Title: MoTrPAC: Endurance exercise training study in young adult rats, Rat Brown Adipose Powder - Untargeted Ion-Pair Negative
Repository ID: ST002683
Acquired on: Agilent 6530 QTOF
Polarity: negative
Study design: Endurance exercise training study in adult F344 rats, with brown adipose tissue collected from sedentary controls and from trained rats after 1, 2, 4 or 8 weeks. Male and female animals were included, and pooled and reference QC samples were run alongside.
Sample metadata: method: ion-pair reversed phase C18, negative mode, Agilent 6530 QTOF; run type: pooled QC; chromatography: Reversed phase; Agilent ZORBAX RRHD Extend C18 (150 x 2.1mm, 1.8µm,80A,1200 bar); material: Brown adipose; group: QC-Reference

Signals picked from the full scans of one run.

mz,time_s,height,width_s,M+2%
947.186,544,2.2e3,3,-
950.195,544,2.1e3,6,-
939.203,545,2.2e3,5,-
733.051,545,2.2e3,8,-
978.979,545,1.9e3,5,-
740.086,546,4.7e3,10,23
57.976,546,2.2e3,4,-
961.190,546,1.8e3,6,-
847.045,547,2.3e3,10,-
795.178,547,2.1e3,6,-
395.088,548,3.7e3,6,-
661.127,548,2.1e3,6,-
576.105,549,3.6e3,6,-
641.154,549,2.6e3,6,-
117.019,550,2.5e3,6,-
571.854,550,2.4e3,17,-
338.066,552,2.3e3,5,-
304.061,553,3.4e3,6,-
115.921,553,1.9e3,11,-
536.069,554,3.1e3,6,-
822.179,554,2.2e3,6,-
714.112,555,7.1e3,6,-
651.116,555,2.5e3,5,-
862.152,555,2.3e3,5,-
210.028,555,2.3e3,7,-
78.959,556,2.6e3,5,-
486.876,558,2.9e3,16,-
161.914,559,3.7e3,17,-
231.943,559,2.5e3,17,-
698.116,560,2.5e3,6,-
656.832,560,2.2e3,16,-
565.838,560,2.0e3,15,-
604.070,561,7.6e3,6,-
756.986,562,5.4e3,6,-
643.117,562,2.8e3,5,-
926.938,562,2.3e3,6,-
750.968,562,2.0e3,8,-
1175.068,563,4.1e3,6,26
665.990,563,3.6e3,8,-
841.963,563,2.8e3,7,-
622.069,563,2.7e3,6,-
967.966,564,2.5e3,8,-
663.016,564,1.9e3,6,-
707.016,565,6.9e3,8,14
650.029,565,4.6e3,8,-
791.995,565,3.3e3,8,-
705.998,565,2.7e3,5,-
882.989,566,4.8e3,8,18
924.267,566,3.2e3,7,19
710.059,566,3.0e3,7,-
704.042,566,2.5e3,7,-
1052.944,566,1.8e3,8,-
876.973,567,1.9e3,8,-
386.034,568,6.5e3,6,-
174.041,569,3.0e3,6,-
259.019,569,2.7e3,6,-
112.986,570,2.1e3,8,-
272.088,571,2.1e3,6,-
401.899,573,2.9e3,19,-
735.793,573,2.1e3,12,-
116.929,573,1.9e3,11,-
588.075,574,7.5e3,5,10
225.927,574,5.4e3,22,-
219.978,574,3.5e3,25,-
571.854,577,3.7e3,18,-
336.072,577,2.8e3,6,-
656.832,578,2.5e3,20,-
741.810,578,2.3e3,21,-
316.921,578,2.0e3,21,-
650.814,579,2.4e3,17,-
665.024,580,4.3e3,6,-
580.046,580,3.9e3,7,-
750.001,580,2.3e3,6,-
788.068,581,1.9e3,5,-
200.018,582,2.2e3,6,-
442.018,583,2.7e3,9,-
193.171,583,2.6e3,19,-
245.022,584,2.6e3,4,-
115.041,584,2.5e3,5,-
231.944,584,2.2e3,21,-
486.877,585,3.6e3,21,-
487.974,585,3.3e3,6,-
59.015,586,7.0e3,14,-
295.027,586,2.0e3,5,-
137.038,587,5.7e3,5,-
369.276,587,4.9e3,10,-
375.225,587,2.8e3,6,-
222.016,587,2.5e3,5,-
119.036,587,2.2e3,10,-
297.066,587,1.8e3,5,-
827.046,588,2.4e3,5,-
620.020,588,2.1e3,6,-
96.960,590,7.5e3,7,-
840.037,590,4.0e3,4,-
784.067,592,2.5e3,5,-
361.129,592,1.9e3,5,-
424.127,593,4.8e3,6,-
686.100,594,3.6e3,6,15
326.193,595,4.3e3,61,-
545.973,595,2.7e3,5,-
572.079,596,6.0e3,7,-
523.990,596,2.9e3,7,-
875.032,597,6.3e3,6,-
448.003,597,6.3e3,6,-
617.958,597,4.1e3,8,-
702.936,597,3.8e3,5,-
897.015,597,3.4e3,4,-
787.912,597,1.9e3,6,-
609.129,600,3.1e3,11,-
674.084,603,2.2e3,11,-
662.158,605,2.6e3,6,-
263.028,606,2.3e3,6,-
916.212,607,3.8e3,5,-
493.107,607,2.1e3,6,-
346.296,612,1.9e3,13,-
124.984,614,5.8e3,23,-
443.251,621,2.1e3,8,-
764.555,621,2.1e3,25,-
345.135,624,7.0e3,6,-
303.084,625,2.9e3,6,-
285.073,626,2.2e3,5,-
325.066,626,2.2e3,5,-
883.212,634,5.4e3,5,-
512.114,634,4.9e3,7,-
509.140,634,4.5e3,7,-
530.038,634,4.1e3,4,-
594.049,634,4.0e3,6,-
795.261,634,3.8e3,5,-
1081.380,634,3.7e3,5,23
968.191,634,3.7e3,5,15
527.046,634,3.6e3,7,43
855.000,634,3.6e3,5,-
509.071,634,3.2e3,5,-
679.028,634,3.2e3,6,-
1166.360,634,3.0e3,4,-
443.066,634,2.7e3,5,-
1053.168,634,2.6e3,5,29
877.194,634,2.5e3,5,-
212.002,634,2.1e3,5,-
939.977,634,2.1e3,6,-
503.123,634,2.1e3,5,-
506.097,634,1.9e3,6,-
962.176,634,1.9e3,5,-
770.022,635,4.7e3,6,-
764.006,635,2.9e3,7,-
848.983,635,2.5e3,7,-
597.092,635,2.0e3,6,-
594.116,635,1.9e3,6,-
132.923,636,2.0e3,7,-
650.815,637,3.4e3,20,-
347.149,638,6.6e3,5,-
1038.019,638,2.1e3,21,-
231.943,639,5.8e3,16,-
565.838,639,4.6e3,14,-
395.882,639,4.5e3,16,-
601.009,640,5.1e3,6,-
707.968,640,4.0e3,6,-
792.945,640,3.6e3,6,-
735.792,640,3.3e3,17,-
310.904,640,2.7e3,11,-
877.921,640,2.7e3,6,-
622.991,640,2.3e3,6,-
962.900,640,2.1e3,6,-
685.985,640,2.1e3,6,-
820.770,641,3.3e3,13,-
480.859,641,2.6e3,21,-
905.748,641,2.4e3,21,-
1047.880,641,1.9e3,5,-
806.132,644,3.7e3,6,-
891.110,645,3.4e3,5,-
869.126,645,2.4e3,5,-
976.087,645,1.9e3,7,-
527.970,651,4.1e3,10,-
612.946,651,3.0e3,10,-
417.119,651,3.0e3,6,-
480.114,651,2.4e3,6,-
141.017,670,2.6e3,27,-
187.007,672,5.6e3,5,-
459.193,672,4.4e3,6,-
130.992,672,4.0e3,10,-
257.983,672,2.2e3,7,-
100.934,673,7.7e3,24,-
126.988,673,4.4e3,10,-
241.010,673,4.2e3,8,-
379.296,673,2.7e3,7,-
178.977,673,2.2e3,5,-
62.988,674,3.1e3,13,-
162.983,674,2.3e3,7,-
125.983,674,2.2e3,10,-
396.151,674,2.0e3,18,-
99.926,675,3.0e3,17,-
161.913,676,6.0e3,34,-
377.191,676,2.2e3,8,-
63.993,677,5.7e3,11,-
1166.697,677,3.7e3,20,15
395.149,678,6.7e3,24,-
226.995,678,4.9e3,11,-
116.928,679,4.8e3,14,-
1071.176,679,4.3e3,8,31
1093.158,679,3.4e3,6,25
128.950,679,3.1e3,13,-
133.924,679,2.5e3,12,-
1137.121,679,1.9e3,7,-
996.741,680,5.5e3,27,-
1081.719,680,4.4e3,21,-
207.011,680,2.1e3,6,-
1115.138,680,1.9e3,8,-
911.764,681,6.4e3,19,-
953.041,681,2.8e3,22,-
231.943,682,6.1e3,41,-
360.239,682,3.4e3,5,-
310.904,682,2.8e3,10,-
1122.997,682,2.0e3,34,-
395.882,683,3.1e3,10,-
788.088,684,4.0e3,6,-
339.301,684,3.6e3,8,-
868.063,684,2.9e3,15,-
895.046,684,2.0e3,6,-
399.322,685,7.1e3,8,-
402.298,686,4.7e3,11,-
415.213,688,2.9e3,6,-
143.107,688,1.9e3,5,-
808.119,691,4.5e3,7,-
967.057,692,3.4e3,8,-
1052.034,693,2.5e3,8,-
882.079,694,3.8e3,7,-
712.124,694,3.4e3,7,-
369.241,694,2.7e3,5,-
797.104,694,2.7e3,6,-
627.146,694,2.1e3,8,-
423.235,695,4.3e3,6,-
919.022,695,3.8e3,8,15
733.808,696,2.4e3,7,-
1137.011,696,2.0e3,8,-
343.261,699,2.2e3,7,-
357.312,700,4.7e3,8,-
477.184,702,7.3e3,6,-
168.989,702,6.9e3,5,-
485.334,705,2.8e3,8,-
201.023,708,6.0e3,5,-
259.001,710,3.1e3,14,-
1081.719,711,4.2e3,22,-
244.985,714,5.2e3,12,-
357.312,715,4.0e3,7,-
180.990,715,3.5e3,11,-
226.145,715,2.4e3,4,-
1160.677,716,2.1e3,6,-
143.991,717,3.6e3,21,-
1075.704,717,2.7e3,5,-
390.002,717,2.1e3,7,-
343.260,719,5.0e3,9,-
465.987,719,4.8e3,7,-
305.023,719,2.1e3,50,-
218.006,719,2.0e3,8,-
310.905,720,7.1e3,18,-
383.984,720,6.2e3,11,-
456.997,720,5.1e3,8,-
463.014,720,4.9e3,13,-
386.959,720,2.7e3,10,-
276.993,720,2.4e3,9,-
462.945,720,2.2e3,8,-
423.001,720,2.0e3,12,-
377.967,721,6.3e3,8,-
474.843,721,3.7e3,9,-
459.970,721,3.4e3,7,-
380.941,721,3.1e3,8,-
541.973,721,2.3e3,9,-
304.956,721,2.2e3,8,-
498.988,721,2.1e3,11,-
623.977,721,2.0e3,6,-
301.981,722,5.1e3,11,-
539.001,722,4.5e3,7,-
240.924,722,2.4e3,4,-
468.962,722,2.3e3,11,-
808.738,722,1.9e3,5,-
480.860,723,5.0e3,34,-
559.821,723,4.1e3,10,-
644.798,723,4.1e3,13,-
808.030,723,2.8e3,11,-
389.865,723,2.3e3,10,-
723.052,723,2.2e3,10,-
211.134,723,1.8e3,7,-
814.753,724,3.7e3,17,-
729.776,724,3.6e3,14,-
243.900,724,2.9e3,26,-
234.977,724,2.8e3,22,-
644.091,725,2.7e3,20,-
899.730,725,2.7e3,17,-
395.882,726,7.7e3,25,-
432.271,726,7.7e3,8,-
984.708,726,2.6e3,20,-
1069.685,726,2.0e3,18,-
565.838,727,5.6e3,32,-
650.815,730,5.2e3,32,-
836.149,730,2.3e3,7,-
735.793,732,4.8e3,56,-
820.770,733,4.5e3,51,-
905.747,735,3.7e3,53,-
119.036,735,2.9e3,6,-
424.051,735,2.0e3,7,-
389.241,736,5.7e3,8,-
430.329,737,4.5e3,6,-
427.354,737,2.3e3,7,-
212.996,738,2.2e3,6,-
477.030,738,1.8e3,10,-
386.231,739,3.0e3,6,-
276.994,740,2.6e3,17,-
262.978,740,2.4e3,7,-
242.177,740,1.9e3,7,-
479.025,741,2.1e3,16,-
210.150,742,7.3e3,6,-
408.055,742,4.1e3,7,-
410.052,742,1.9e3,8,-
1075.702,743,3.0e3,23,-
990.724,743,2.9e3,72,-
481.018,743,2.2e3,23,-
373.015,744,2.0e3,11,-
1094.081,747,3.0e3,8,-
918.110,747,2.2e3,6,-
924.126,748,4.6e3,6,-
1009.104,748,2.8e3,8,-
1179.057,748,2.7e3,6,-
839.148,748,2.2e3,7,-
748.155,748,2.1e3,6,-
833.131,748,2.0e3,6,-
1003.085,748,1.9e3,7,-
405.228,749,3.0e3,6,-
507.024,749,1.9e3,11,-
533.035,750,2.3e3,9,-
309.001,751,1.8e3,11,-
569.026,752,2.1e3,9,-
230.987,752,2.0e3,7,-
511.032,752,1.9e3,6,-
515.032,753,2.2e3,13,-
449.016,753,2.1e3,24,-
477.024,753,2.0e3,7,-
294.982,755,2.5e3,8,-
509.025,755,2.3e3,8,-
501.025,755,2.1e3,14,-
459.026,755,1.8e3,14,-
1160.679,756,2.7e3,31,-
451.024,756,2.3e3,10,-
433.018,756,2.1e3,16,-
461.023,756,2.0e3,10,-
363.007,756,1.9e3,11,-
447.026,758,2.3e3,17,-
619.031,758,2.1e3,12,-
514.284,759,7.8e3,6,-
512.269,759,6.5e3,7,-
455.017,759,2.8e3,11,-
581.026,759,2.8e3,8,-
484.375,759,2.5e3,7,-
605.037,759,2.1e3,10,-
454.051,760,3.6e3,8,-
505.025,760,2.4e3,14,-
493.031,760,2.3e3,11,-
501.031,761,3.3e3,16,-
477.021,761,2.6e3,11,-
539.027,761,2.2e3,10,-
435.021,761,1.9e3,17,-
599.261,761,1.8e3,7,-
417.015,762,2.6e3,6,-
339.006,762,2.4e3,39,-
395.013,762,2.3e3,9,-
419.014,762,2.0e3,15,-
411.016,762,1.9e3,10,-
635.028,762,1.8e3,17,-
403.008,762,1.8e3,25,-
391.005,763,3.2e3,49,-
485.023,763,2.8e3,22,-
475.025,763,2.5e3,16,-
393.010,763,1.9e3,13,-
369.001,763,1.9e3,7,-
387.023,764,2.9e3,38,-
343.260,764,2.7e3,12,-
373.012,764,2.6e3,29,-
615.034,764,2.4e3,10,-
329.191,765,5.2e3,6,-
551.027,765,2.8e3,20,-
555.033,765,2.5e3,28,-
583.035,765,2.3e3,10,-
341.004,765,2.2e3,62,-
407.009,765,2.0e3,19,-
616.290,765,1.9e3,8,-
685.040,765,1.9e3,5,-
383.009,765,1.9e3,7,-
305.018,765,1.8e3,8,-
392.187,766,3.2e3,6,-
513.026,766,3.1e3,34,-
330.194,766,2.7e3,6,-
479.029,766,2.6e3,17,-
689.033,766,2.1e3,19,-
713.028,766,2.0e3,8,-
514.029,766,1.9e3,10,-
379.011,766,1.9e3,8,-
437.022,767,3.6e3,26,-
473.020,767,2.6e3,24,-
449.019,768,3.7e3,25,-
523.029,768,3.1e3,18,-
483.025,768,2.6e3,16,-
